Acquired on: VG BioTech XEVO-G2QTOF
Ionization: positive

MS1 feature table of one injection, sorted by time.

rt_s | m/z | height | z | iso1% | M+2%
607 | 158.963 | 2.9e2 | - | - | -
607 | 140.995 | 2.7e2 | - | - | -
607 | 150.029 | 2.5e2 | - | - | -
607 | 148.058 | 1.7e2 | - | - | -
607 | 165.984 | 1.2e2 | - | - | -
607 | 147.936 | 1.1e2 | - | - | -
607 | 355.104 | 2.4e2 | - | - | -
607 | 176.096 | 1.4e2 | - | - | -
607 | 267.263 | 1.2e2 | - | - | -
608 | 182.959 | 1.7e2 | - | - | -
608 | 113.017 | 3.9e2 | - | - | -
608 | 160.983 | 2.2e2 | - | - | -
608 | 141.981 | 1.5e2 | - | - | -
608 | 224.162 | 1.4e2 | - | - | -
608 | 91.502 | 2.9e2 | - | - | -
608 | 178.985 | 1.3e2 | - | - | -
609 | 223.986 | 2.6e2 | - | - | -
609 | 141.984 | 1.9e2 | - | - | -
609 | 279.233 | 1.2e2 | - | - | -
609 | 149.931 | 1.1e2 | - | - | -
609 | 163.042 | 2.1e2 | - | - | -
609 | 156.991 | 1.9e2 | - | - | -
610 | 160.093 | 1.1e2 | - | - | -
610 | 151.035 | 1.5e2 | - | - | -
610 | 284.909 | 1.4e2 | - | - | -
610 | 109.521 | 1.9e2 | - | - | -
610 | 195.994 | 1.2e2 | - | - | -
610 | 164.042 | 1.0e2 | - | - | -
610 | 251.141 | 1.7e2 | - | - | -
610 | 147.932 | 1.7e2 | - | - | -
610 | 255.229 | 1.4e2 | - | - | -
611 | 160.098 | 2.3e2 | - | - | -
611 | 114.017 | 1.3e2 | - | - | -
611 | 171.152 | 1.0e2 | - | - | -
611 | 112.519 | 3.3e2 | - | - | -
611 | 148.060 | 2.0e2 | - | - | -
611 | 85.076 | 1.7e2 | - | - | -
611 | 158.963 | 2.0e2 | - | - | -
611 | 149.934 | 1.4e2 | - | - | -
611 | 182.988 | 1.1e2 | - | - | -
612 | 130.049 | 2.7e2 | - | - | -
612 | 143.127 | 1.2e2 | - | - | -
612 | 94.043 | 1.6e2 | - | - | -
612 | 190.964 | 1.1e2 | - | - | -
612 | 223.990 | 3.5e2 | - | - | -
612 | 130.052 | 2.5e2 | - | - | -
612 | 151.032 | 1.6e2 | - | - | -
612 | 284.917 | 1.1e2 | - | - | -
613 | 255.223 | 1.4e2 | - | - | -
613 | 188.961 | 1.4e2 | - | - | -
613 | 147.928 | 2.2e2 | - | - | -
613 | 174.952 | 1.1e2 | - | - | -
613 | 200.129 | 1.1e2 | - | - | -
613 | 147.932 | 1.4e2 | - | - | -
613 | 171.148 | 1.1e2 | - | - | -
613 | 149.020 | 1.3e2 | - | - | -
613 | 154.969 | 1.1e2 | - | - | -
614 | 94.046 | 2.2e2 | - | - | -
614 | 255.234 | 1.9e2 | - | - | -
614 | 297.244 | 1.6e2 | - | - | -
614 | 190.955 | 1.5e2 | - | - | -
614 | 182.958 | 1.5e2 | - | - | -
614 | 149.929 | 1.2e2 | - | - | -
614 | 160.095 | 1.8e2 | - | - | -
614 | 195.995 | 1.5e2 | - | - | -
615 | 355.101 | 1.8e2 | - | - | -
615 | 110.021 | 3.4e2 | - | - | -
615 | 381.080 | 1.5e2 | - | - | -
615 | 90.510 | 2.5e2 | - | - | -
615 | 101.072 | 1.7e2 | - | - | -
617 | 140.993 | 3.1e2 | - | - | -
617 | 91.504 | 2.7e2 | - | - | -
617 | 89.505 | 1.4e2 | - | - | -
617 | 182.983 | 1.2e2 | - | - | -
617 | 188.958 | 1.3e2 | - | - | -
617 | 186.977 | 3.1e2 | - | - | -
617 | 148.058 | 1.7e2 | - | - | -
617 | 132.531 | 1.4e2 | - | - | -
618 | 186.984 | 2.0e2 | - | - | -
618 | 149.020 | 1.5e2 | - | - | -
618 | 149.932 | 1.6e2 | - | - | -
618 | 176.088 | 1.7e2 | - | - | -
618 | 141.988 | 1.4e2 | - | - | -
618 | 284.912 | 1.3e2 | - | - | -
618 | 112.516 | 1.9e2 | - | - | -
618 | 158.961 | 1.4e2 | - | - | -
618 | 156.995 | 1.1e2 | - | - | -
619 | 142.990 | 1.3e2 | - | - | -
619 | 284.262 | 1.2e2 | - | - | -
619 | 190.958 | 1.4e2 | - | - | -
619 | 281.254 | 1.3e2 | - | - | -
619 | 268.083 | 2.6e2 | - | - | -
619 | 156.991 | 2.4e2 | - | - | -
619 | 284.908 | 1.6e2 | - | - | -
619 | 101.069 | 1.2e2 | - | - | -
619 | 151.033 | 1.8e2 | - | - | -
619 | 94.043 | 1.6e2 | - | - | -
619 | 149.020 | 1.5e2 | - | - | -
619 | 91.508 | 1.0e2 | - | - | -
620 | 239.238 | 1.4e2 | - | - | -
620 | 183.173 | 1.1e2 | - | - | -
621 | 182.986 | 1.7e2 | - | - | -
621 | 195.995 | 1.0e2 | - | - | -
621 | 255.231 | 1.6e2 | - | - | -
621 | 297.240 | 1.6e2 | - | - | -
621 | 381.074 | 1.4e2 | - | - | -
621 | 113.017 | 2.8e2 | - | - | -
621 | 140.996 | 2.3e2 | - | - | -
621 | 648.202 | 1.5e2 | - | - | -
621 | 223.989 | 3.5e2 | - | - | -
621 | 283.256 | 2.9e2 | - | - | -
621 | 102.033 | 1.8e2 | - | - | -
621 | 355.101 | 1.6e2 | - | - | -
621 | 284.904 | 1.2e2 | - | - | -
622 | 182.963 | 2.3e2 | - | - | -
622 | 284.264 | 1.6e2 | - | - | -
622 | 165.978 | 1.1e2 | - | - | -
622 | 281.252 | 1.4e2 | - | - | -
622 | 355.107 | 1.2e2 | - | - | -
622 | 160.982 | 1.2e2 | - | - | -
622 | 224.162 | 1.2e2 | - | - | -
622 | 151.036 | 2.0e2 | - | - | -
622 | 156.987 | 1.3e2 | - | - | -
622 | 182.966 | 1.5e2 | - | - | -
622 | 85.077 | 1.5e2 | - | - | -
622 | 190.953 | 1.5e2 | - | - | -
623 | 328.324 | 1.1e2 | - | - | -
623 | 186.980 | 3.6e2 | - | - | -
623 | 178.990 | 1.5e2 | - | - | -
623 | 355.091 | 1.1e2 | - | - | -
624 | 200.129 | 1.2e2 | - | - | -
624 | 143.958 | 1.6e2 | - | - | -
624 | 131.530 | 1.5e2 | - | - | -
624 | 154.991 | 1.1e2 | - | - | -
624 | 128.106 | 1.6e2 | - | - | -
624 | 381.088 | 1.2e2 | - | - | -
624 | 94.048 | 1.0e2 | - | - | -
624 | 176.091 | 2.8e2 | - | - | -
624 | 149.927 | 1.1e2 | - | - | -
625 | 142.117 | 1.8e2 | - | - | -
625 | 355.108 | 1.3e2 | - | - | -
625 | 153.127 | 1.0e2 | - | - | -
625 | 255.232 | 2.7e2 | - | - | -
625 | 141.980 | 1.5e2 | - | - | -
625 | 94.043 | 1.3e2 | - | - | -
626 | 449.102 | 2.2e2 | - | - | -
627 | 284.268 | 1.5e2 | - | - | -
628 | 281.250 | 1.9e2 | - | - | -
628 | 158.986 | 1.8e2 | - | - | -
628 | 156.985 | 1.3e2 | - | - | -
628 | 148.057 | 1.0e2 | - | - | -
628 | 108.023 | 1.0e2 | - | - | -
628 | 109.519 | 1.0e2 | - | - | -
628 | 195.993 | 1.9e2 | - | - | -
628 | 130.052 | 1.6e2 | - | - | -
628 | 173.131 | 3.2e2 | - | - | -
628 | 91.503 | 2.9e2 | - | - | -
628 | 158.961 | 1.8e2 | - | - | -
629 | 160.983 | 1.0e2 | - | - | -
629 | 140.994 | 2.2e2 | - | - | -
629 | 279.233 | 1.5e2 | - | - | -
629 | 89.506 | 1.4e2 | - | - | -
629 | 148.060 | 2.5e2 | - | - | -
629 | 156.991 | 1.9e2 | - | - | -
629 | 109.523 | 1.8e2 | - | - | -
629 | 190.957 | 1.6e2 | - | - | -
629 | 171.149 | 1.3e2 | - | - | -
629 | 223.986 | 2.6e2 | - | - | -
629 | 267.270 | 2.3e2 | - | - | -
629 | 188.957 | 1.9e2 | - | - | -
629 | 132.533 | 1.7e2 | - | - | -
630 | 113.017 | 3.7e2 | - | - | -
630 | 186.986 | 2.7e2 | - | - | -
630 | 91.505 | 2.6e2 | - | - | -
630 | 130.045 | 1.5e2 | - | - | -
630 | 284.917 | 1.3e2 | - | - | -
630 | 160.979 | 1.0e2 | - | - | -
630 | 130.049 | 2.0e2 | - | - | -
630 | 85.077 | 1.3e2 | - | - | -
630 | 255.212 | 2.8e2 | - | - | -
630 | 149.932 | 2.1e2 | - | - | -
630 | 355.096 | 2.0e2 | - | - | -
630 | 182.961 | 2.3e2 | - | - | -
630 | 328.319 | 1.2e2 | - | - | -
631 | 149.020 | 1.3e2 | - | - | -
631 | 286.909 | 1.3e2 | - | - | -
631 | 188.963 | 1.2e2 | - | - | -
631 | 112.517 | 4.1e2 | - | - | -
631 | 297.247 | 1.0e2 | - | - | -
632 | 223.988 | 3.6e2 | - | - | -
632 | 265.256 | 1.0e2 | - | - | -
632 | 111.515 | 1.3e2 | - | - | -
632 | 190.954 | 1.2e2 | - | - | -
632 | 224.993 | 1.8e2 | - | - | -
632 | 85.075 | 1.0e2 | - | - | -
633 | 355.104 | 2.0e2 | - | - | -
633 | 255.228 | 1.2e2 | - | - | -
633 | 190.959 | 1.4e2 | - | - | -
633 | 90.512 | 1.4e2 | - | - | -
633 | 284.270 | 1.2e2 | - | - | -
